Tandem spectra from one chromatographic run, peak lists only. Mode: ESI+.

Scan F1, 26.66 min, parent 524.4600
194.027 (15), 211.104 (100), 212.008 (33), 221.111 (16), 222.132 (5), 224.788 (5), 239.005 (77), 240.093 (38), 269.766 (9), 294.352 (5), 295.185 (5)

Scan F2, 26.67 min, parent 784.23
285.208 (69), 286.257 (14), 311.224 (33), 312.286 (10), 313.378 (34), 437.217 (6), 511.251 (100), 512.236 (31), 513.323 (8), 521.466 (23), 522.527 (20), 523.548 (52), 537.213 (19), 538.408 (12), 539.313 (35), 540.680 (9), 749.513 (4), 765.223 (5)

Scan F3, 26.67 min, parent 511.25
190.928 (9), 208.905 (7), 211.027 (45), 212.175 (5), 229.241 (41), 230.241 (5), 265.083 (10), 285.146 (100), 286.261 (14), 327.190 (13)

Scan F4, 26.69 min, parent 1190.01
527.167 (24), 653.565 (17), 743.384 (12), 830.157 (16), 901.388 (16), 1049.253 (25), 1050.504 (16), 1056.399 (14), 1074.600 (39), 1083.429 (12), 1100.209 (12), 1121.951 (45), 1136.495 (22), 1139.829 (15), 1142.988 (17), 1145.138 (14), 1146.981 (14), 1157.581 (15), 1160.333 (13), 1170.508 (100), 1171.576 (53), 1172.533 (59)

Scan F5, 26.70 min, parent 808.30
285.180 (49), 309.234 (27), 311.339 (39), 313.283 (75), 335.242 (13), 337.340 (15), 511.197 (43), 535.215 (37), 537.250 (48), 539.321 (71), 545.472 (65), 546.460 (29), 547.439 (100), 561.264 (13), 563.341 (59), 564.390 (21), 565.406 (21), 771.355 (16), 773.382 (27), 789.310 (50), 790.345 (20), 791.346 (16)

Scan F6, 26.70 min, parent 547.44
191.196 (11), 211.190 (15), 217.233 (27), 219.107 (12), 235.112 (34), 237.210 (18), 243.250 (10), 245.201 (24), 261.220 (10), 263.240 (10), 285.289 (31), 291.224 (13), 311.376 (31), 313.341 (100), 317.275 (21), 318.342 (29), 454.389 (20), 455.393 (11), 472.293 (37), 473.417 (53), 490.354 (63), 528.453 (12)

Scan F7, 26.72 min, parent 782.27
285.220 (64), 311.223 (42), 437.143 (4), 511.232 (100), 521.424 (54), 537.189 (29), 539.497 (11), 747.306 (7), 765.265 (9)

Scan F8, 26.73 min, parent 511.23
190.894 (11), 211.052 (45), 229.252 (47), 265.036 (13), 285.221 (100), 327.271 (13), 493.220 (6)

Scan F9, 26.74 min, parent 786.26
285.192 (83), 286.243 (31), 287.198 (6), 311.275 (11), 312.269 (9), 313.293 (90), 314.277 (29), 437.192 (9), 511.305 (83), 512.316 (55), 513.268 (36), 514.322 (12), 521.449 (7), 522.640 (14), 523.476 (100), 524.422 (81), 539.196 (61), 540.273 (46), 541.144 (20), 541.997 (9), 749.354 (9), 750.377 (8)

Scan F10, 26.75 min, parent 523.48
150.964 (6), 211.199 (100), 212.157 (25), 221.235 (16), 230.056 (4), 237.197 (19), 238.970 (59), 240.177 (29), 268.011 (6), 285.299 (11), 286.334 (22), 287.266 (10), 296.278 (6), 506.388 (5)

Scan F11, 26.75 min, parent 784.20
285.207 (71), 286.244 (13), 311.238 (38), 312.250 (11), 313.316 (16), 437.144 (6), 511.225 (100), 512.244 (29), 513.202 (8), 521.430 (33), 522.468 (19), 523.542 (26), 537.243 (23), 538.389 (11), 539.322 (22), 540.466 (7), 747.397 (5), 765.228 (9), 766.295 (5)

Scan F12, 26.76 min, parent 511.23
190.948 (14), 211.104 (47), 212.129 (7), 229.122 (51), 230.117 (5), 265.082 (14), 285.163 (100), 286.219 (17), 327.279 (7)

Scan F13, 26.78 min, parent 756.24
285.182 (79), 437.135 (8), 495.448 (82), 511.232 (100), 512.672 (12), 721.341 (9)

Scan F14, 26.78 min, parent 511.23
190.988 (9), 211.134 (40), 229.095 (41), 264.982 (8), 285.192 (100), 327.261 (8), 475.199 (5)

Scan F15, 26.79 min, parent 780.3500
285.201 (85), 309.216 (27), 437.179 (7), 511.232 (100), 519.418 (52), 535.186 (26), 745.359 (14)

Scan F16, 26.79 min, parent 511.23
190.854 (18), 208.942 (4), 211.055 (54), 229.223 (54), 265.042 (22), 285.169 (100), 327.192 (16), 475.224 (6)

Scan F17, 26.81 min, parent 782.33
285.167 (58), 311.209 (38), 437.196 (5), 511.222 (100), 512.255 (4), 520.694 (4), 521.393 (48), 537.234 (29), 539.543 (8), 747.461 (6), 765.241 (9)

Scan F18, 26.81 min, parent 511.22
190.957 (12), 211.125 (45), 229.159 (41), 265.036 (11), 285.169 (100), 327.236 (8), 493.141 (5)

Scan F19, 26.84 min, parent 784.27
285.225 (75), 286.243 (18), 311.241 (40), 312.249 (13), 313.259 (13), 437.154 (6), 511.233 (100), 512.229 (38), 513.229 (11), 521.436 (35), 522.464 (22), 523.515 (23), 537.215 (27), 538.238 (12), 539.282 (22), 540.356 (7), 747.339 (5), 765.234 (10), 766.377 (6)

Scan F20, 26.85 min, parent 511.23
190.912 (10), 211.135 (40), 212.065 (6), 229.116 (41), 230.196 (6), 264.961 (7), 285.154 (100), 286.283 (19), 327.238 (8), 475.155 (4), 493.202 (5)

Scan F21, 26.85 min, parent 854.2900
241.243 (5), 257.177 (5), 259.259 (9), 285.180 (10), 331.183 (9), 333.280 (16), 335.336 (18), 337.232 (11), 495.399 (10), 501.334 (6), 519.418 (12), 559.216 (33), 560.217 (5), 561.316 (27), 593.421 (33), 609.354 (20), 611.344 (100), 801.369 (5), 819.530 (13), 835.445 (11), 836.474 (11), 837.346 (63)

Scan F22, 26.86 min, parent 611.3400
211.168 (6), 229.156 (5), 239.186 (9), 241.175 (9), 243.043 (6), 257.164 (14), 259.192 (8), 281.306 (7), 331.081 (10), 333.299 (10), 335.292 (14), 337.207 (25), 353.324 (5), 447.411 (5), 453.420 (6), 501.423 (22), 515.374 (5), 519.414 (56), 537.392 (18), 555.601 (9), 575.534 (11), 593.393 (100)

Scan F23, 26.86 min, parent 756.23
285.179 (82), 437.164 (7), 495.391 (93), 511.208 (100), 513.029 (11), 721.370 (7)

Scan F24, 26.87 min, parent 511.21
190.930 (12), 211.146 (47), 229.142 (50), 264.982 (13), 285.262 (100), 327.316 (10), 475.127 (6)

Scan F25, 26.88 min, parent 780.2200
285.267 (86), 309.221 (28), 437.217 (5), 511.278 (100), 519.397 (54), 535.186 (31), 537.262 (4), 745.419 (15), 763.341 (4)

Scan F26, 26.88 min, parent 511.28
191.007 (11), 211.118 (50), 229.164 (44), 265.001 (15), 285.148 (100), 327.276 (11), 475.240 (5), 493.157 (5)

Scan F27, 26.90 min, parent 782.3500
285.214 (66), 286.185 (6), 311.233 (36), 437.180 (5), 511.239 (100), 512.290 (12), 520.488 (8), 521.424 (45), 536.324 (5), 537.256 (27), 539.424 (8), 747.423 (8), 765.248 (11)

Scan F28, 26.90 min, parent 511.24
190.994 (11), 211.134 (46), 229.229 (46), 265.028 (14), 285.182 (100), 286.153 (9), 327.169 (10), 493.279 (4)

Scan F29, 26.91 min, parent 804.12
241.192 (12), 259.118 (25), 285.278 (45), 333.204 (18), 485.095 (4), 511.218 (48), 539.325 (7), 543.374 (33), 549.193 (8), 559.292 (26), 561.396 (83), 769.415 (16), 787.310 (100)

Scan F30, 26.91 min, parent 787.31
241.227 (8), 259.221 (22), 285.250 (9), 333.342 (5), 511.216 (15), 543.495 (13), 559.236 (14), 561.431 (100), 751.393 (5), 769.451 (21)

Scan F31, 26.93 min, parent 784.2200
285.212 (79), 286.232 (17), 311.215 (45), 312.265 (11), 313.340 (9), 437.208 (5), 511.243 (100), 512.233 (32), 513.259 (9), 521.380 (38), 522.445 (19), 523.535 (15), 537.215 (28), 538.363 (11), 539.327 (20), 540.404 (6), 747.338 (6), 765.261 (11), 766.320 (5)

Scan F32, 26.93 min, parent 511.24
190.907 (14), 211.054 (48), 212.113 (7), 229.162 (39), 230.165 (7), 265.029 (18), 285.162 (100), 286.273 (24), 327.263 (12)

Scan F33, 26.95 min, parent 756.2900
285.210 (83), 437.195 (9), 495.419 (86), 511.215 (100), 512.918 (13), 721.431 (8)

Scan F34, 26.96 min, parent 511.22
190.886 (12), 211.086 (55), 229.199 (41), 264.952 (13), 285.245 (100), 327.197 (11)

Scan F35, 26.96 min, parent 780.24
285.204 (98), 309.227 (30), 437.152 (6), 511.180 (100), 519.392 (60), 535.286 (32), 537.323 (5), 745.437 (14), 763.159 (5)

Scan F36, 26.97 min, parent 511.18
190.960 (11), 211.128 (41), 229.215 (44), 265.046 (15), 285.146 (100), 327.237 (14)

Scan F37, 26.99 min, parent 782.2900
285.206 (81), 286.244 (15), 309.231 (12), 310.236 (5), 311.219 (32), 437.250 (4), 511.244 (100), 512.224 (23), 513.231 (8), 519.410 (14), 520.415 (15), 521.442 (44), 535.225 (9), 536.317 (8), 537.258 (24), 539.485 (8), 746.375 (5), 747.453 (7), 765.446 (6)

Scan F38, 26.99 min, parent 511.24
190.921 (10), 211.107 (43), 212.220 (6), 229.126 (36), 265.031 (15), 285.151 (100), 286.285 (9), 327.244 (12), 475.214 (4), 493.207 (6)

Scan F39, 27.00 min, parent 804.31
241.186 (10), 259.232 (22), 285.257 (39), 333.227 (16), 485.305 (5), 511.199 (41), 535.330 (5), 543.410 (36), 559.237 (22), 561.365 (87), 769.459 (14), 787.398 (100)

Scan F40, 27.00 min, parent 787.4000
241.163 (6), 259.235 (22), 285.261 (9), 333.319 (6), 485.156 (4), 511.276 (10), 543.398 (10), 559.216 (12), 561.357 (100), 733.303 (5), 769.462 (19)

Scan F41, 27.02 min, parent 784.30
285.223 (79), 286.215 (29), 311.184 (41), 312.246 (18), 313.352 (24), 437.184 (7), 511.291 (100), 512.244 (48), 513.240 (21), 514.203 (4), 521.502 (28), 522.501 (36), 523.450 (39), 537.204 (24), 538.292 (20), 539.280 (28), 540.522 (10), 747.512 (5), 748.427 (5), 765.247 (7), 766.326 (8)

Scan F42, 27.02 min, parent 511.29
190.917 (11), 211.064 (47), 212.053 (13), 229.187 (37), 230.229 (4), 265.042 (11), 285.193 (100), 286.206 (28), 327.171 (10), 475.368 (5)

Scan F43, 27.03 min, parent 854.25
241.113 (9), 257.253 (9), 259.143 (19), 331.206 (15), 333.203 (32), 335.277 (25), 337.351 (11), 519.502 (13), 559.234 (62), 560.296 (18), 561.238 (32), 591.448 (18), 592.614 (8), 593.479 (30), 609.409 (51), 610.416 (23), 611.447 (100), 626.099 (8), 819.416 (15), 835.318 (54), 836.422 (28), 837.383 (67)

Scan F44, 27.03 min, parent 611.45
183.102 (9), 239.210 (10), 241.144 (12), 257.200 (19), 313.045 (9), 331.234 (21), 335.375 (11), 337.302 (31), 339.395 (9), 393.288 (8), 395.485 (10), 420.938 (10), 433.349 (8), 469.288 (9), 500.238 (13), 501.279 (18), 519.247 (73), 537.316 (29), 555.475 (11), 575.347 (11), 592.372 (34), 593.514 (100)

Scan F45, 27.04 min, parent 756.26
285.212 (86), 437.147 (8), 495.408 (91), 511.233 (100), 512.927 (11), 721.412 (7)

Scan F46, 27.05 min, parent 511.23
191.027 (15), 211.121 (64), 229.186 (59), 264.991 (12), 285.184 (100), 327.138 (12), 475.243 (5), 493.230 (6)

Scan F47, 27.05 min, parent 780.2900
285.218 (86), 309.210 (25), 437.236 (6), 511.204 (100), 519.387 (54), 535.289 (27), 537.284 (4), 745.341 (15), 763.228 (5)

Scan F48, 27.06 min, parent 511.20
190.936 (13), 211.120 (48), 229.123 (43), 264.955 (17), 285.253 (100), 327.188 (13)

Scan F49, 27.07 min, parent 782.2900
285.213 (81), 286.221 (16), 309.250 (18), 310.366 (7), 311.346 (15), 437.183 (4), 511.216 (100), 512.206 (25), 513.298 (6), 519.401 (27), 520.490 (15), 521.453 (19), 535.225 (15), 536.229 (7), 537.246 (16), 539.260 (4), 745.347 (7), 746.439 (5)

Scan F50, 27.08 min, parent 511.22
190.993 (18), 208.826 (4), 211.071 (57), 212.148 (7), 229.133 (52), 230.220 (5), 264.956 (14), 285.155 (100), 286.198 (15), 327.220 (12), 475.224 (6), 493.219 (8)

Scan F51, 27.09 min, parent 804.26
241.167 (10), 259.152 (18), 285.218 (36), 333.247 (14), 511.227 (41), 512.193 (4), 535.194 (8), 543.414 (38), 559.250 (21), 561.412 (84), 769.371 (16), 787.339 (100)

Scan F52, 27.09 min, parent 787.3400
259.169 (18), 285.096 (7), 511.256 (6), 543.321 (11), 559.278 (8), 561.370 (100), 751.433 (5), 769.389 (20)

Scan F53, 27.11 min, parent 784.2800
285.221 (84), 286.236 (24), 287.224 (6), 311.308 (38), 312.270 (10), 313.272 (13), 437.160 (6), 511.257 (100), 512.196 (41), 513.211 (25), 514.249 (5), 519.475 (4), 520.577 (7), 521.494 (35), 522.494 (23), 523.450 (18), 537.254 (29), 538.236 (14), 539.263 (23), 747.405 (8), 765.260 (10), 766.308 (6)

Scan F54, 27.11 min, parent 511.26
191.025 (14), 211.001 (38), 212.167 (8), 229.224 (41), 230.253 (11), 265.028 (12), 285.180 (100), 286.266 (23), 327.253 (9)

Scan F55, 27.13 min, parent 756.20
285.160 (80), 437.261 (7), 483.182 (4), 493.465 (4), 495.371 (84), 511.215 (100), 512.206 (4), 512.913 (11), 721.327 (7)

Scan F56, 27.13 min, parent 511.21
191.016 (14), 211.176 (62), 229.203 (54), 264.911 (9), 285.172 (100), 327.146 (12), 369.230 (5), 475.125 (6), 493.215 (8)

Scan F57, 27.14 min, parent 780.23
285.172 (88), 309.309 (29), 437.138 (6), 511.218 (100), 519.429 (58), 535.227 (28), 537.400 (5), 745.361 (16), 763.261 (6)

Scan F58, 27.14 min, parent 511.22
190.996 (12), 211.129 (37), 229.226 (43), 265.063 (14), 285.201 (100), 327.307 (13), 493.364 (6)

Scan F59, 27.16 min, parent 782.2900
285.219 (89), 286.244 (22), 309.210 (21), 310.241 (7), 311.268 (16), 437.197 (6), 511.257 (100), 512.244 (35), 513.268 (10), 519.407 (25), 520.389 (23), 521.445 (25), 535.212 (15), 536.248 (10), 537.290 (17), 745.368 (6), 746.362 (6), 747.483 (5), 765.309 (5)

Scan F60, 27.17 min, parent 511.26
190.948 (18), 209.073 (4), 211.083 (46), 212.108 (8), 229.131 (44), 230.274 (6), 265.014 (12), 285.174 (100), 286.240 (24), 327.159 (14), 475.289 (5)

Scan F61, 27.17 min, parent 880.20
285.189 (100), 311.219 (74), 521.493 (65), 538.463 (16), 539.250 (76), 683.381 (6), 700.886 (8)

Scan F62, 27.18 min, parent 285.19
81.041 (22), 82.957 (9), 85.052 (7), 89.066 (5), 94.969 (71), 97.009 (17), 103.048 (10), 108.991 (52), 110.961 (18), 117.154 (6), 123.067 (35), 137.048 (26), 193.212 (12), 211.110 (46), 229.224 (100)

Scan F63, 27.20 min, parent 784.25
285.165 (89), 286.217 (26), 287.291 (5), 309.274 (6), 311.251 (44), 312.237 (11), 313.357 (10), 437.159 (5), 511.234 (100), 512.223 (39), 513.228 (30), 519.442 (7), 520.529 (7), 521.475 (41), 522.479 (18), 523.425 (15), 537.222 (30), 538.245 (14), 539.283 (21), 540.429 (6), 747.362 (10), 765.282 (12)

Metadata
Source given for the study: Uncultured marine microbial community
Instrument: LTQ
Setting: water column depth 140 m
Material: marine particulate organic matter
Method: positive ionization, LTQ
Extract: intact polar lipids
Data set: Intact Polar Lipids from Marine Particulate Org Surface
MassIVE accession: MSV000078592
